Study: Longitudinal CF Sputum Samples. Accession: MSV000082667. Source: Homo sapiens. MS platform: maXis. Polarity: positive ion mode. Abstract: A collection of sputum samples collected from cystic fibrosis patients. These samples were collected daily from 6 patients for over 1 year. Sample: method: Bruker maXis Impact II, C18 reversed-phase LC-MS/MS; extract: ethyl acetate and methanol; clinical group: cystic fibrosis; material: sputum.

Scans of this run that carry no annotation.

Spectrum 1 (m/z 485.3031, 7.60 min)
strong (>30%): 445.2701
medium (5-30%): 95.0864 145.9975 176.9939 179.1811 260.2049 321.7174 342.3087 365.3030 404.7062 427.2556 446.2638 480.2350
weak (<5%): 312.3206

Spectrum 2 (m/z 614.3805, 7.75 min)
strong (>30%): 138.0565 168.0668 204.0869 264.2681 520.5109
medium (5-30%): 126.0561 139.0612 186.0775 252.2711 265.2708 282.2755 366.1380 502.5002 521.5033

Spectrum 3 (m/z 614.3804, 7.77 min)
strong (>30%): 138.0574 168.0667 186.0775 204.0861 264.2681 520.5084
medium (5-30%): 144.0660 169.0667 252.2647 265.2711 282.2771 366.1380 502.4978 521.5105

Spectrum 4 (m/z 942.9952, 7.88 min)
strong (>30%): 292.0968 366.1410 520.5028 657.2324
medium (5-30%): 184.0828 274.0951 365.2883 367.1441 525.2306 528.1932 631.2875 658.2418 673.8456 845.7247

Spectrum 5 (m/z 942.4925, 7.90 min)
strong (>30%): 366.1405 657.2313
medium (5-30%): 168.0686 204.0885 274.0942 292.1006 528.1892 539.5223 634.2613 658.2355 730.5718 844.6113 894.9929 939.5715

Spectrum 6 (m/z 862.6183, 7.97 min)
strong (>30%): 184.0721 520.5093 603.5308 604.5312 605.5537
medium (5-30%): 184.0961 207.9953 237.1340 264.2682 313.2660 425.2794 601.5337 606.5441 844.6212

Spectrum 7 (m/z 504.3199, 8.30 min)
strong (>30%): 319.1098 375.1723 376.1689
medium (5-30%): 95.0890 107.0874 129.0710 171.0174 263.0468 361.2701 363.2935 431.2293 431.2657 487.2881 488.2989

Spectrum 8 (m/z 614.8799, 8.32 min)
strong (>30%): 138.0571 168.0662 204.0860 264.2664 502.4900 520.5048 521.5070
medium (5-30%): 104.1112 139.0592 169.0719 186.0754 505.5085 578.2648 612.4444

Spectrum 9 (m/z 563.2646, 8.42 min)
strong (>30%): 104.1111 184.0739 563.2670
medium (5-30%): 125.0000 185.0821 337.2046 501.3258
weak (<5%): 86.1022 98.9893 105.1134 125.0185 240.1328 502.3210 505.3183

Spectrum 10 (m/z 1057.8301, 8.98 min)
strong (>30%): 725.5546 726.5582
medium (5-30%): 344.2801 666.4796 667.4824 724.5057 727.5664 742.5413 742.5782 768.5538 768.5961 769.5854
weak (<5%): 802.9673 816.5771

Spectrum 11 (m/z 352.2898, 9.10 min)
strong (>30%): 184.0742 264.2692
medium (5-30%): 95.0905 185.0765 256.2639 265.2672
weak (<5%): 104.1095 125.0058

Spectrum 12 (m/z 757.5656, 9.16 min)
strong (>30%): 184.0744
medium (5-30%): 757.5579

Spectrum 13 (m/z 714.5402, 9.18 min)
strong (>30%): 184.0736
medium (5-30%): 509.4870 575.5023 577.5165 655.4594
weak (<5%): 337.2707 576.5074 666.4776 714.5414

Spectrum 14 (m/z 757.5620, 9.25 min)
strong (>30%): 184.0744
medium (5-30%): 339.2867 757.5564

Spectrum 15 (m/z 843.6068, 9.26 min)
strong (>30%): 184.0744
medium (5-30%): 146.9803 185.0817 660.5945 783.5317
weak (<5%): 659.6136 843.6030

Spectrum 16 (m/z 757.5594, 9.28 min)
strong (>30%): 184.0745
medium (5-30%): 185.0779 339.2885 757.5601

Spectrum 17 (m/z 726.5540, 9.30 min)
strong (>30%): 184.0749 339.2880 361.2720 542.4882 543.4964 666.4818 667.4844
medium (5-30%): 146.9839 337.2730 362.2804 364.2623 587.5359 668.4937 726.5577

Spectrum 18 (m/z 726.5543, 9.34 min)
strong (>30%): 184.0746 339.2894 361.2726 542.4910 543.4919 666.4810 667.4868
medium (5-30%): 146.9836 203.1790 279.2703 337.2719 362.2755 364.2600 726.5613

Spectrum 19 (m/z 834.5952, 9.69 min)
strong (>30%): 184.0745
medium (5-30%): 185.0799 236.2359 264.2690 492.4759 493.4812 649.5164 773.5116 816.5760 832.5817 834.5973
weak (<5%): 474.4622

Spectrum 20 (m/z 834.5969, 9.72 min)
strong (>30%): 184.0746
medium (5-30%): 185.0755 264.2683 492.4762 493.4793 649.5128 832.5820 834.5970
weak (<5%): 236.2365 773.5054

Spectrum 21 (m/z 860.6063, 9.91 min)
strong (>30%): 184.0738
medium (5-30%): 185.0780 262.2542 264.2699 518.4910 519.4948 857.7172
weak (<5%): 856.6931

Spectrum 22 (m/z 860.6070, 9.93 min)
strong (>30%): 184.0748
medium (5-30%): 185.0750 262.2588 518.4922 519.4955 675.5303 856.7071 857.7147
weak (<5%): 500.4752

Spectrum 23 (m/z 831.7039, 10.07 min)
strong (>30%): 184.0751
medium (5-30%): 647.5032 771.4964

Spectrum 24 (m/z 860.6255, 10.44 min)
strong (>30%): 184.0738
medium (5-30%): 164.0101 185.0747 363.2805 387.2859 388.3108 675.5233 857.7258 858.7151 860.6157
weak (<5%): 472.3633 749.5173

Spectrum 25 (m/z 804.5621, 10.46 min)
strong (>30%): 184.0733
medium (5-30%): 185.0764 361.2715 446.3314 623.5007 745.4821 747.4969 749.5060 801.6457 802.5656 802.6627 804.5605
weak (<5%): 389.3077 800.6464

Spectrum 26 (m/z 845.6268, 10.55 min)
strong (>30%): 184.0746
medium (5-30%): 184.1050 184.2033 261.2219 331.2244 499.2433 637.5708 664.5782 783.5347 787.5546 790.6536 791.5903 841.5595 842.6125

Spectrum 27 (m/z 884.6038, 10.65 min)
strong (>30%): 184.0745 884.6078
medium (5-30%): 179.1310 186.0741 286.0006 881.7143 882.7593
weak (<5%): 365.0981 699.5735

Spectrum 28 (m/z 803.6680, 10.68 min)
strong (>30%): 184.0743
medium (5-30%): 146.9817 185.0787 623.4976 747.4913 748.4951
weak (<5%): 601.5143 800.6587

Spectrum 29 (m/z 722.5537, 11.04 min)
strong (>30%): 184.0740 722.5500
medium (5-30%): 185.0767 361.2730

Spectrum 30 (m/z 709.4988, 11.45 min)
strong (>30%): 184.0742
medium (5-30%): 185.0725 186.0779 405.2692 641.5109 642.5149 643.5193
weak (<5%): 111.0089 174.1520 209.0811 465.2649 707.5369

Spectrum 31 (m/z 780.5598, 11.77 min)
strong (>30%): 184.0740
medium (5-30%): 86.1000 92.0663 132.0983 185.0884 363.2948 387.2850 504.3615 597.4943 599.4875 723.4915
weak (<5%): 146.9816 203.1780 640.5876

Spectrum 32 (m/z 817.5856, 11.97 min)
strong (>30%): 184.0747
medium (5-30%): 146.9868 185.0770 757.5104 758.5162 759.5196 815.6319
weak (<5%): 633.5228 814.6340

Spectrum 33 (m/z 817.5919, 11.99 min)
strong (>30%): 184.0738 757.5149
medium (5-30%): 146.9857 185.0753 611.5332 633.5183 758.5197 759.5230 814.6281 815.5666 815.6409 817.5955
weak (<5%): 634.5193 760.5479

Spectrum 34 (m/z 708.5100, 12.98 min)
strong (>30%): 184.0744 495.2634 551.3283 552.3322 607.3891 663.4476
medium (5-30%): 296.1948 308.2988 439.1987 496.2611 553.3358 608.3916 664.4584 708.5170

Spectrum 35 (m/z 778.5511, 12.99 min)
strong (>30%): 146.9830 184.0751 361.2730
medium (5-30%): 164.0096 185.0786 389.3112 595.4713 597.4846 720.4890 721.4761 722.4709 723.4962 775.5376 778.5551

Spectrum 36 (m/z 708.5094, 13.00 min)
strong (>30%): 495.2652 551.3259 552.3289 607.3898 608.3950 663.4529 664.4587
medium (5-30%): 184.0754 439.2002 496.2723 553.3300 609.3922 665.4612 708.5090

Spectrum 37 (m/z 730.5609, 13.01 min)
strong (>30%): 184.0736 339.2868
medium (5-30%): 185.0760 307.2995 337.2719 340.2891 392.2907 685.4318 686.4363
weak (<5%): 86.0993 391.2759 687.4567

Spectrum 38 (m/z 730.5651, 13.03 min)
strong (>30%): 184.0748
medium (5-30%): 337.2740 339.2898 340.2898 392.2862 685.4305 686.4370 687.4355

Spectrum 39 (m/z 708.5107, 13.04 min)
strong (>30%): 495.2649 551.3262 552.3322 607.3903 608.3948 663.4524
medium (5-30%): 184.0761 439.2052 496.2675 497.2700 553.3373 609.3948 664.4570 665.4582

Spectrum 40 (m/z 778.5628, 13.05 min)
strong (>30%): 146.9839 184.0746 361.2722 577.5220 595.4726 597.4835 721.4869 723.5013
medium (5-30%): 164.0094 387.2858 599.5009 720.4678 733.5098 776.5528

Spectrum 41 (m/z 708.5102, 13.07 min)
strong (>30%): 495.2666 551.3254 552.3314 607.3904 608.3929 663.4514
medium (5-30%): 184.0748 439.2056 496.2679 609.3977 664.4552

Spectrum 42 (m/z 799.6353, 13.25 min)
strong (>30%): 184.0743
medium (5-30%): 795.6036 796.6094 797.6132 799.6421
weak (<5%): 185.0768

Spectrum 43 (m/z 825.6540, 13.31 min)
strong (>30%): 184.0729
medium (5-30%): 185.0825 821.6168 822.6309 823.6417 825.6597
weak (<5%): 104.1133 603.5560 715.3635 768.5929 823.5123

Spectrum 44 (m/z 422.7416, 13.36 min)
strong (>30%): 184.0707 335.1646 336.1685 337.1781 339.2199 355.1903
medium (5-30%): 86.1009 95.0866 125.0076 163.0165 216.9805 225.0401 283.9655 284.1308

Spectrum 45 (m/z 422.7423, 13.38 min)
strong (>30%): 163.0166 184.0702 226.9371 244.9476 295.9578 335.1640 339.2178 353.1824 354.1795 355.1925 356.1949 359.1691 361.1975
medium (5-30%): 337.1838

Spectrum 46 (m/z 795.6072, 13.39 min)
strong (>30%): 184.0748
medium (5-30%): 605.5476 606.5546 607.5510

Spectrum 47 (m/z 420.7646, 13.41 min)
strong (>30%): 274.0129 333.1492 335.1658 337.2016 339.2268 353.1750 355.1917 356.2041
medium (5-30%): 184.0766 283.9579 295.9541 330.0377 336.1671 337.1738

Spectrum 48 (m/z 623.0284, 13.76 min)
strong (>30%): 393.9648 455.9851 540.0009 623.0313
medium (5-30%): 176.9889 338.8275 397.4460 404.8708 458.0779 525.7827 540.0364 558.0168 567.7151 590.7246
